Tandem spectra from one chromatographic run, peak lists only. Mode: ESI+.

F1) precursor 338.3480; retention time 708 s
         peak_mz    rel. int. (%)
         69.0749               33
         71.0481               31
         72.0788               35
         79.0545               18
         79.0611               36
         81.0707              100
         83.0903               61
         87.0594               15
         91.0612               37
         93.0727               76
         95.0876               88
         96.0925               17
         97.0676               42
         97.1047               40
        100.0751               43
        107.0894               43
        108.0922               15
        109.1058               46
        111.0884               26
        111.1198               18
        114.0972               28
        121.0988               14
        121.1074               31
        135.1204               48
        142.1695               19
        170.1005               18
        296.3044               15
        298.3144               36

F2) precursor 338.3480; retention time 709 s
         peak_mz    rel. int. (%)
         69.0736               41
         70.0787               13
         72.0829               17
         77.0415               26
         79.0580               19
         81.0707               48
         82.0696               21
         83.0882              100
         85.1027               13
         91.0573               24
         93.0717               45
         95.0906               78
         96.0863               12
         97.1011               27
        100.0822               17
        100.1099               16
        107.0874               12
        109.1077               12
        111.1203               13
        114.0920               24
        121.1042               30
        123.1169               13
        125.0941               12
        135.1190               25
        136.1249               12
        181.1501               12
        265.0446               16
        266.0229               12

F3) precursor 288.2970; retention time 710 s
         peak_mz    rel. int. (%)
         57.0739               11
         70.0686               32
         71.0781                4
         72.0890                4
         88.0772              100
        102.0959               10
        106.0821               21
        106.0902               18
        106.0943                6
        107.0915                4
        108.0999                4
        119.0523               14
        122.0713                4
        124.0921                7
        130.0670                5
        139.9590                5
        150.0765                4
        151.1276               13
        195.0118                5
        205.0236                4
        244.2663                5
        249.0028                6
        250.2925                4
        252.9465                4
        259.1328                5
        270.2668                8
        270.2870               17
        271.2882                7

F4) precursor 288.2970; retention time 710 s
         peak_mz    rel. int. (%)
         70.0682               28
         85.1055                6
         86.0599                5
         88.0776              100
         89.0832                5
         95.0920                9
        106.0906               78
        136.9879                5
        138.9541                7
        146.9895                5
        149.0919               17
        150.0662               11
        151.0435                5
        151.0724               12
        156.0076                4
        156.0978                5
        159.1143                5
        168.0966                6
        178.9840               10
        185.1251               11
        210.9957                5
        226.2522                5
        244.2641                6
        248.9841               17
        252.9513                6
        270.2829               11
        274.1328                5
        288.2942               77

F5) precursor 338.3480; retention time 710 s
         peak_mz    rel. int. (%)
         67.0578               22
         72.0842               21
         79.0586               53
         81.0721               58
         83.0878              100
         85.0669               20
         85.0743               13
         86.0648               18
         86.0964               11
         91.0583               45
         93.0672               37
         93.0748               26
         95.0879               83
         96.0920               15
         97.0688               15
         97.1053               47
        107.0893               55
        109.1038               43
        111.0838               38
        114.1307               27
        114.1542               24
        121.1058               28
        122.1035               16
        125.1003               12
        126.1007               12
        128.1078               12
        135.1111               19
        296.2971               11

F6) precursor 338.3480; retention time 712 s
         peak_mz    rel. int. (%)
         69.0726               59
         72.0854               10
         77.0408               10
         79.0582               59
         81.0762               29
         83.0515               12
         83.0895              100
         85.1053               10
         86.0639               14
         91.0576               22
         93.0714               84
         95.0807               12
         95.0894               49
         97.1042               45
        100.0805               30
        100.1159               29
        105.0735               11
        107.0905               32
        109.1017               22
        111.1205               15
        114.0944               14
        114.1294               14
        121.1026               52
        125.0957               26
        135.1248               29
        139.1140               10
        140.1167               10
        324.3333               11

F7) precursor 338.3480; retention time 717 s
         peak_mz    rel. int. (%)
         67.0604               25
         69.0719               28
         77.0447               21
         79.0572               26
         81.0676               31
         81.0777               21
         83.0879               50
         85.0658               15
         86.0627               20
         91.0582               26
         93.0739               40
         95.0881              100
         96.0857                7
         97.0675               40
         97.1040               25
        100.0765               31
        105.0700               10
        107.0889               38
        109.0947                7
        111.0830               21
        121.1050               37
        135.1195               40
        137.1324               10
        149.1441               17
        185.1418               10
        248.9898               10
        266.0215                8
        322.1699               19

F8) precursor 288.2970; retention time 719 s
         peak_mz    rel. int. (%)
         70.0700               59
         71.0901                5
         88.0781              100
        102.0927               20
        106.0894               68
        108.0729               16
        117.1041                5
        118.0924                5
        125.0864                5
        132.9900                6
        138.9569               13
        152.9541                5
        158.9680                7
        161.1442                5
        172.0536                6
        173.0834               10
        175.9766                5
        180.9966                6
        188.0269                5
        226.2595               12
        227.2582                8
        250.0107               13
        250.9659                7
        259.1172                5
        267.1195                5
        270.2716               24
        271.2843               10
        288.2992               53

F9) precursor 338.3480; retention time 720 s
         peak_mz    rel. int. (%)
         67.0557               11
         69.0702               23
         72.0960               10
         79.0562               27
         81.0711               40
         83.0888               55
         85.0470               11
         85.1050               11
         91.0575               48
         93.0740               43
         94.0740               14
         95.0865              100
         96.0915               22
         97.0683               44
         97.1038               72
         98.0737               16
        100.0805               11
        100.1156               17
        107.0882               90
        109.1059               25
        110.1123                8
        111.0827               18
        111.1158               28
        114.0936               12
        121.1049               28
        159.0071                9
        220.9536                9
        322.3275               10

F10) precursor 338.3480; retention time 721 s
         peak_mz    rel. int. (%)
         53.0335               31
         71.0883               15
         77.0410               20
         79.0569               69
         81.0730               44
         83.0890              100
         86.0623               16
         91.0563               21
         93.0736               66
         95.0868               44
         97.0715               22
         97.1040               67
        100.0799               35
        105.0754               17
        107.0870               56
        109.1058               14
        111.0845               40
        114.0973               15
        121.1020               57
        125.0963               15
        135.1203               40
        137.1325               13
        139.1198               15
        149.1375               19
        173.0763               11
        226.2221               13
        296.3385               39
        324.3310               26

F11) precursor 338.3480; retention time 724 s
         peak_mz    rel. int. (%)
         69.0722               38
         71.0897               21
         72.0804               13
         77.0423               21
         79.0559               27
         81.0741               54
         83.0549               25
         83.0875              100
         84.0878               29
         93.0748               62
         94.0789               11
         95.0888               32
         97.0674               23
         97.1054               72
        100.0802               18
        107.0908               39
        109.1020               75
        111.0843               16
        114.0875               14
        121.1039               40
        121.1154               12
        135.1186               24
        139.1134               10
        153.1291               14
        164.1471               15
        191.1853               12
        256.1472               16
        296.9172               20

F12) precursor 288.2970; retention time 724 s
         peak_mz    rel. int. (%)
         69.0739                4
         70.0664               22
         71.0807                7
         71.0882                8
         85.1000                8
         88.0772              100
         88.0954               13
         89.0814                4
         90.0833                5
        102.0934               22
        106.0902               65
        110.0467               13
        116.1066                7
        132.9887                5
        150.0684                4
        151.0698                6
        151.1227                5
        158.0599                5
        169.0662                4
        178.9656               12
        178.9981                4
        241.9242                4
        244.2697               13
        247.0403                9
        248.9923               16
        250.9785                7
        270.2777               29
        288.2972               75

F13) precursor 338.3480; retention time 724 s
         peak_mz    rel. int. (%)
         57.0694               15
         67.0574               11
         69.0720               34
         71.0713               13
         71.0870               12
         77.0408               20
         79.0552               19
         81.0740               39
         83.0492               23
         83.0880              100
         93.0743               50
         95.0871               72
         97.0678               50
         97.1063               11
         98.0705               12
        105.0733               16
        107.0850               30
        108.0919               15
        109.1047               15
        111.0854               16
        114.0958               43
        121.1029               41
        135.1250               25
        139.1168               20
        161.1000               18
        164.1580               12
        262.9570               11
        298.3125               20

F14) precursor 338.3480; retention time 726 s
         peak_mz    rel. int. (%)
         67.0606               11
         69.0744               48
         70.0747               12
         77.0419               49
         79.0559               62
         81.0657               12
         82.0777               25
         83.0531               13
         83.0890              100
         86.0626               22
         93.0725               43
         95.0890               77
         97.0668               32
         97.1051               48
         98.1093               12
        106.0807               18
        107.0875               50
        109.1031               12
        111.0842               14
        111.1193               25
        121.0981               10
        121.1091               19
        122.1043               33
        135.1186               20
        161.0962               24
        295.1636               10
        296.3437               20
        310.9215               25

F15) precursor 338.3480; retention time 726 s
         peak_mz    rel. int. (%)
         55.0541               20
         69.0750               73
         77.0427               48
         79.0579               51
         81.0741               85
         83.0904               85
         84.0928               19
         85.1066               25
         91.0583               21
         93.0737               73
         95.0877              100
         97.0652               85
         97.1049               87
         98.1058               13
        107.0896               41
        109.1056               20
        111.0823               27
        112.0779               12
        112.0870               11
        114.0932               11
        121.1086               41
        123.1213               28
        125.1013               11
        128.1130               14
        135.1195               14
        136.1224               17
        281.0493               14
        296.3397               14

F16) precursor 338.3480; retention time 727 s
         peak_mz    rel. int. (%)
         67.0564               33
         69.0716               50
         71.0863               33
         72.0847               32
         77.9035               20
         79.0560               66
         81.0731               46
         83.0890              100
         85.1047               18
         91.0548               12
         93.0726               82
         95.0890               96
         96.0920               15
         97.0704               23
         97.1034               35
        100.0800               30
        102.0876               17
        107.0870               62
        109.1047               30
        110.0966               12
        110.1082               34
        111.0828               36
        121.1020               40
        135.1206               27
        149.1422               25
        175.1505               14
        248.9814               16
        301.1511               19

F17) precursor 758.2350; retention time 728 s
         peak_mz    rel. int. (%)
         73.0495                5
        147.0692               27
        148.0688                3
        149.0488               18
        184.0782               13
        207.0364               13
        221.0891               21
        222.0886                3
        225.0456                3
        265.0263                4
        267.0056               10
        268.9915                4
        281.0568              100
        282.0574               15
        283.0538                5
        299.0665                4
        324.9943                4
        326.9713               21
        327.9711                3
        341.0237               44
        342.0248               10
        343.0222                4
        355.0771                7
        415.0416                8

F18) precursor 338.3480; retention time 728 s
         peak_mz    rel. int. (%)
         55.0609               18
         67.0583               22
         69.0710               29
         71.0846               13
         77.0413               13
         81.0715               43
         83.0524               46
         83.0873              100
         85.1036               24
         91.0549               44
         93.0715               58
         95.0899               96
         97.0684               46
         97.0963               21
         97.1067               41
        105.0670               14
        107.0875               68
        109.1034               31
        111.0840               37
        114.0939               36
        121.1024               29
        125.0976               19
        135.1197               15
        139.1114               15
        149.1344               21
        150.1393               13
        165.1618               26
        211.2370               18

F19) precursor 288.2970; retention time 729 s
         peak_mz    rel. int. (%)
         70.0692               38
         84.0480                4
         85.1053                4
         88.0788              100
         99.0460                4
        102.0967               19
        104.9994                4
        106.0269                5
        106.0883               99
        107.1417                4
        124.1054                4
        132.9733                5
        138.9436               10
        148.0956                5
        160.0834                5
        164.9259                5
        165.0395                4
        179.1507                4
        182.0245                4
        225.0064                4
        225.0329                4
        244.2636                6
        248.9905               10
        252.9558                7
        256.9134                4
        270.2868               30
        272.3062                5
        288.2954               38

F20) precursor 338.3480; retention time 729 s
         peak_mz    rel. int. (%)
         67.0596               31
         69.0721               50
         71.0882               12
         77.0427               56
         79.0579               63
         81.0648               10
         81.0743               15
         83.0887               99
         84.0874               15
         91.0584               37
         93.0744               78
         95.0878              100
         97.0675               48
         97.1041               47
         98.1018               18
        100.0834               17
        105.0723               29
        107.0868               16
        109.1022               61
        111.0854               37
        111.1266               12
        119.0920               13
        121.1056               38
        123.1190               27
        149.1320               16
        206.0910               11
        229.9002               10
        240.2345               12

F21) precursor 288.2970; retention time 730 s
         peak_mz    rel. int. (%)
         58.0697                5
         70.0695               57
         71.0919                4
         85.1033                5
         86.0635                7
         88.0786               93
         89.0834                9
         90.0824                5
        100.0853                5
        102.0954               13
        106.0903              100
        107.0883                5
        148.0909               10
        150.0646                4
        169.0369                5
        177.0043                5
        188.1618                5
        205.0199                5
        233.0937                5
        245.2561                5
        247.0168                5
        248.9897               17
        249.9993                4
        252.9419                5
        252.9608                5
        270.2793                9
        271.2918               10
        274.1509                4

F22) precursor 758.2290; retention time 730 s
         peak_mz    rel. int. (%)
         73.0499                7
        147.0690               29
        148.0720                4
        149.0496               16
        184.0765                9
        207.0368               11
        209.0188                5
        221.0896               27
        222.0898                4
        225.0464                3
        265.0243                3
        267.0032                8
        281.0567              100
        282.0569               15
        283.0545                6
        299.0682                4
        324.9927                6
        326.9704               22
        341.0240               49
        342.0248                9
        343.0222                5
        355.0773                6
        415.0436                7

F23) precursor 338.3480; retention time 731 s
         peak_mz    rel. int. (%)
         67.0577               25
         69.0741               42
         77.0385               10
         79.0587               41
         81.0725               83
         83.0552               23
         83.0885               75
         84.0855               25
         86.0614               10
         86.1008               11
         91.0588               19
         93.0723              100
         95.0872               46
         96.0925               21
         97.0695               19
         97.1036               61
        105.0752               18
        107.0869               61
        109.1070               18
        111.0807               14
        111.1236               24
        121.1090               10
        127.0302               10
        135.1687               14
        166.1614                9
        207.0248               18
        209.0018               24
        296.3295                9

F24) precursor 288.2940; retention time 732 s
         peak_mz    rel. int. (%)
         65.0416                7
         68.0516                4
         70.0686               41
         88.0786              100
         91.0577                9
        102.0943               23
        106.0887               50
        108.0739                5
        110.0727                4
        110.1095                7
        124.0935                4
        133.0186                6
        135.1141                4
        152.1102                5
        178.9739                6
        187.0955                4
        205.0201                4
        223.0440                5
        242.9286                6
        244.2657                4
        249.0001               15
        249.1833               22
        250.9714                4
        270.2754               16
        271.2910                9
        271.8725                6
        273.1585                4
        288.2963               92

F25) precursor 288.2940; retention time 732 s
         peak_mz    rel. int. (%)
         57.0732                4
         70.0700               22
         71.0883                4
         86.1055                5
         88.0784               81
        102.0914               10
        106.0899              100
        109.1088                4
        124.0860                7
        150.0776                4
        159.1261                5
        165.0584                4
        165.1290                4
        165.9119                4
        178.9708               11
        179.0103                8
        190.8886                4
        193.0157                4
        205.0183                9
        206.0153                4
        207.0283                4
        210.9924                6
        250.9660                7
        250.9856                7
        253.9609                4
        255.9552                5
        268.9879               14
        288.2934               26

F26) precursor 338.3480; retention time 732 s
         peak_mz    rel. int. (%)
         67.0572               18
         69.0756               22
         71.0872               25
         72.0866               13
         79.0548               15
         81.0743               34
         83.0881               44
         84.0898               12
         91.0562               32
         93.0733               58
         95.0863               62
         97.0664               24
         97.1041              100
         98.0704               12
        100.0784               28
        105.0176               14
        105.0735               14
        107.0884               48
        109.1036               47
        111.0841               20
        111.1213               27
        119.0882               17
        121.1059               24
        123.1189               20
        135.1187               22
        136.1228               17
        175.1129               12
        281.0530               12

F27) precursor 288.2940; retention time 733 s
         peak_mz    rel. int. (%)
         70.0686               35
         71.0891                5
         85.1067                5
         88.0792              100
        100.0771                5
        102.0943               15
        106.0893               97
        123.1189                5
        131.9774               11
        133.0174                8
        178.9607                6
        178.9734                8
        180.0004                7
        191.0932                7
        209.0164               14
        222.9278                8
        222.9454               10
        222.9737                6
        226.2570                9
        242.2486                6
        244.2585                8
        248.9956               26
        250.9748               33
        254.9315                9
        256.9435                5
        263.0800                7
        270.2896               29
        271.2926                6

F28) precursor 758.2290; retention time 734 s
         peak_mz    rel. int. (%)
         73.0502                6
        147.0690               30
        149.0489               21
        184.0772                6
        207.0374               11
        221.0893               25
        222.0905                3
        225.0484                4
        265.0253                5
        267.0032                9
        268.9884                3
        281.0563              100
        282.0577               14
        283.0569                6
        299.0670                3
        324.9924                6
        326.9723               23
        327.9690                3
        341.0237               49
        342.0261               12
        343.0229                4
        355.0769                6
        415.0452                7

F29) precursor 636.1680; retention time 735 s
         peak_mz    rel. int. (%)
        264.2719                2
        634.1500                2
        636.1585              100

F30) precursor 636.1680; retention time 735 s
         peak_mz    rel. int. (%)
        250.2575               22
        264.2643               23
        435.7671               21
        634.1649              100

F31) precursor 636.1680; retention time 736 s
         peak_mz    rel. int. (%)
        264.2766               55
        313.2752               23
        355.1490               24
        626.9316               30
        634.1562              100

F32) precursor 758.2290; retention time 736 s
         peak_mz    rel. int. (%)
         73.0491                6
        147.0693               30
        149.0490               19
        184.0775                5
        207.0372               13
        209.0190                4
        221.0893               26
        222.0886                5
        225.0485                4
        265.0259                4
        267.0057                9
        281.0566              100
        282.0569               19
        283.0547                6
        299.0673                4
        324.9912                6
        326.9725               21
        327.9727                5
        341.0238               49
        342.0250               11
        343.0220                4
        355.0750                6
        415.0437                7

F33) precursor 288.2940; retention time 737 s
         peak_mz    rel. int. (%)
         70.0670               22
         71.0733                3
         85.0995               31
         88.0788              100
        101.0825                4
        102.0936                8
        103.0533                5
        106.0792               31
        106.0907               56
        107.0506                4
        107.0975                4
        108.0705                3
        145.0654                4
        176.9903                4
        179.0046                4
        193.9885                4
        205.0240                8
        222.9442                6
        226.2616                3
        227.2613                8
        228.2062                4
        248.9929               14
        250.9760                6
        251.9741                3
        258.1400                4
        270.2833               19
        271.2873               12
        288.2920               10

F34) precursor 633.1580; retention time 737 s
         peak_mz    rel. int. (%)
        288.0393                1
        329.0056                1
        633.1592              100

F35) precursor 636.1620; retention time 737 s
         peak_mz    rel. int. (%)
         93.0775                2
         99.1126                5
        169.0475                4
        191.1400                7
        211.1004                2
        225.2212                2
        250.2510                3
        253.2764                4
        264.2694                5
        265.2686                1
        273.0979                3
        282.2928                3
        357.3030                3
        361.1758                2
        368.3990                2
        418.2900                2
        422.1451                2
        432.2775                3
        467.2306                2
        475.0888                2
        477.3042                2
        480.1657                2
        492.3549                2
        510.1906                2
        525.1630                6
        566.6912                2
        634.1512                2
        636.1550              100

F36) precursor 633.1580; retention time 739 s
         peak_mz    rel. int. (%)
         79.0615                1
         95.0681                1
         95.0945                1
        129.0668                1
        133.0891                1
        137.1434                1
        149.1329                1
        151.1513                1
        205.2040                1
        207.1684                3
        221.1792                1
        233.0868                1
        283.0524                1
        284.2130                1
        293.2219                1
        295.3091                1
        337.0063                1
        373.0546                1
        376.3185                1
        386.9088                1
        447.2722                1
        528.6539                1
        572.4580                1
        589.5414                1
        594.3763                1
        599.4153                1
        617.1981                1
        633.1600              100

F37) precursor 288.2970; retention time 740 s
         peak_mz    rel. int. (%)
         70.0669               13
         72.0136                3
         73.0854                4
         83.0882               10
         88.0785              100
         91.0533                4
         95.0874               10
        101.0757                3
        102.0930               13
        106.0881               45
        107.0900                7
        108.0684                4
        118.0882                4
        132.1005                4
        136.0635                4
        142.0668                5
        143.0863                4
        156.9725                3
        179.0972                3
        244.2739               18
        245.2881                3
        250.9975                4
        251.0950                5
        264.9916                3
        270.2805               10
        270.3091                6
        271.2927                5
        288.2940               56

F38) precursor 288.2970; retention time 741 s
         peak_mz    rel. int. (%)
         70.0686               31
         71.0702                4
         77.0459                4
         86.0660                3
         88.0783              100
         93.0742                5
        106.0903               87
        107.1157                4
        121.9074                8
        140.9516                5
        147.0056                3
        150.0722                5
        182.1143                3
        185.0664                7
        187.0553                6
        203.0081                3
        226.2658               16
        227.2077                4
        242.1701                3
        243.1517                3
        248.9977               23
        249.9950                7
        250.9866                8
        256.9282                3
        270.2820               28
        271.1719                9
        271.2907                4
        288.2949               58

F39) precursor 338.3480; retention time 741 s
         peak_mz    rel. int. (%)
         55.0578               22
         69.0726               31
         77.0407               13
         79.0538               12
         81.0748               57
         82.0751               21
         83.0880               75
         85.1042               26
         86.0626               18
         88.0812               17
         91.0559               12
         92.0632               18
         93.0738              100
         95.0877               93
         97.0695               27
         97.1029               45
        105.0225               17
        107.0898               71
        109.1049               27
        111.0866               18
        111.1203               18
        114.0909               24
        115.1011               17
        121.1030               42
        125.1014               37
        135.1181               42
        225.0922               21
        305.1743               16

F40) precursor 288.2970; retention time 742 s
         peak_mz    rel. int. (%)
         57.0725                7
         70.0674               24
         71.0882               16
         72.0477                4
         85.1045                6
         88.0793               49
         89.0807                6
        102.0971                9
        106.0897               58
        107.0914                6
        148.0980                4
        150.0671                4
        158.9619                3
        175.1154                4
        188.0584                3
        191.1502                3
        205.0238                8
        224.9176                4
        245.2694                6
        248.9772               11
        250.9725                6
        252.9539                8
        260.1616                4
        269.2766                3
        270.2792               20
        271.2896                6
        276.0827                4
        288.2947              100

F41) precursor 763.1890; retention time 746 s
         peak_mz    rel. int. (%)
         73.0499                1
        147.0703                3
        148.0714                1
        149.0490                2
        149.0692                1
        151.0445                1
        184.0750                1
        207.0397                2
        209.0359                1
        221.0915                2
        222.0891                1
        223.0867                1
        224.0885                1
        269.0077                1
        281.0595                3
        282.0554                4
        283.0536                8
        284.0548                3
        285.0518                1
        327.9908                1
        328.9697                4
        341.0258                1
        342.0283                2
        343.0231                3
        344.0259                2
        345.0239                1
        417.0428                1
        763.1859              100

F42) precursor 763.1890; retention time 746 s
         peak_mz    rel. int. (%)
         73.0496                2
        147.0691                3
        148.0724                2
        149.0471                2
        149.0656                2
        150.0508                1
        151.0472                2
        207.0360                2
        209.0338                1
        221.0905                3
        222.0889                1
        223.0841                3
        269.0033                1
        281.0564                3
        282.0574                2
        283.0557                8
        284.0546                3
        285.0471                1
        326.9850                1
        327.9777                1
        328.9731                2
        341.0226                1
        342.0214                2
        343.0252                3
        344.0201                2
        345.0190                2
        417.0445                1
        763.1866              100

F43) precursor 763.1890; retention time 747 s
         peak_mz    rel. int. (%)
         73.0494                1
        147.0693                4
        148.0695                1
        149.0519                3
        150.0482                1
        151.0462                1
        207.0355                1
        209.0316                1
        221.0894                2
        223.0890                1
        224.0839                1
        267.0127                1
        269.0001                1
        281.0575                3
        282.0552                4
        283.0550                6
        284.0574                2
        285.0466                1
        326.9844                1
        328.9521                1
        328.9715                2
        330.9703                1
        341.0231                1
        342.0226                1
        343.0194                3
        344.0203                2
        345.0203                2
        763.1851              100

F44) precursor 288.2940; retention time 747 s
         peak_mz    rel. int. (%)
         57.0739                6
         70.0687               52
         71.0878                6
         77.0415                7
         80.0858               10
         85.1083               13
         88.0777               90
         98.0668               19
        102.0950               16
        103.1038                6
        106.0882               82
        134.9871                8
        157.1071                6
        163.0628                7
        195.0065                8
        200.1511                7
        205.0040                6
        208.9207               11
        222.9577               10
        242.2419                8
        248.9993               16
        250.1954                6
        250.9710               10
        265.9807                6
        270.2858               16
        271.2775               24
        275.0651                9
        288.2923              100

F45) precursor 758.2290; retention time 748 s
         peak_mz    rel. int. (%)
        147.0690               33
        149.0488               15
        207.0360               18
        209.0177                4
        221.0881               32
        222.0891                4
        225.0462                3
        265.0237                6
        267.0033               14
        268.9837                4
        281.0551              100
        282.0560               22
        283.0526                8
        299.0654                5
        324.9904                7
        326.9703               28
        327.9702                5
        341.0217               55
        342.0225               14
        343.0194                4
        355.0740                9
        415.0405               10
        416.0391                3

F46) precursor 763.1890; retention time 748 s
         peak_mz    rel. int. (%)
         73.0502                1
        147.0695                2
        148.0725                1
        149.0483                2
        149.0669                1
        150.0543                1
        151.0441                1
        207.0366                1
        208.0413                1
        221.0914                2
        222.0876                1
        223.0859                2
        267.0156                1
        269.0040                1
        281.0548                5
        282.0589                3
        283.0549                6
        284.0566                1
        285.0521                1
        327.9745                1
        328.9713                2
        341.0181                1
        342.0247                1
        343.0225                4
        344.0223                1
        345.0226                1
        417.0413                1
        763.1862              100

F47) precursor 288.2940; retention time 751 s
         peak_mz    rel. int. (%)
         70.0676               35
         71.0679                4
         71.0865               24
         85.0982                4
         86.0642                4
         88.0779               90
         92.0600                5
        103.0991               14
        106.0903              100
        107.0639                7
        107.0907                5
        131.0805                6
        138.9989                4
        144.0424                4
        150.0874                4
        169.9944               11
        176.9916               14
        177.9580                5
        188.1276                5
        205.0299               20
        220.9580               11
        226.2548                4
        242.2517               13
        244.2559                8
        247.2337                6
        249.9965                6
        250.9723               22
        270.2866               34

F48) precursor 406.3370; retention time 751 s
         peak_mz    rel. int. (%)
         65.0435                7
         95.0928               14
        108.9764                6
        109.1052                7
        114.0696                8
        121.1044                6
        133.1096                8
        135.0368                5
        147.1169               10
        156.1469                5
        161.1284                6
        173.1452                6
        175.0284                7
        181.1028                6
        192.1381                5
        218.1448                5
        236.1145                7
        236.1678                7
        240.0237                6
        259.0269                7
        292.1922                5
        323.0814                6
        333.3224                7
        335.1997                9
        335.3641              100
        335.4128                7
        349.1381               12
        360.3245               25

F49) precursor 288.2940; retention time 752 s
         peak_mz    rel. int. (%)
         70.0673               50
         71.0866                7
         71.0953                5
         85.0996                5
         86.0671               17
         88.0777              100
         88.1120                4
        102.0949               31
        106.0888               29
        110.0809                5
        139.9557                4
        165.0179                4
        178.9691                7
        188.9849                4
        191.1007                4
        205.0103               11
        205.0246                7
        222.9474                8
        223.0307                4
        227.2528                4
        244.2801                4
        248.9914               30
        250.9614                5
        250.9728                4
        252.9445                6
        262.0705                5
        270.2926               11
        288.2954               88

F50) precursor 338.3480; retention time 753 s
         peak_mz    rel. int. (%)
         83.0886                5
         88.0790               11
        102.0938                9
        256.2682              100
        257.2714               15

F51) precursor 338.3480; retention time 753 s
         peak_mz    rel. int. (%)
         88.0791               12
        102.0951                8
        256.2686              100
        257.2721               15
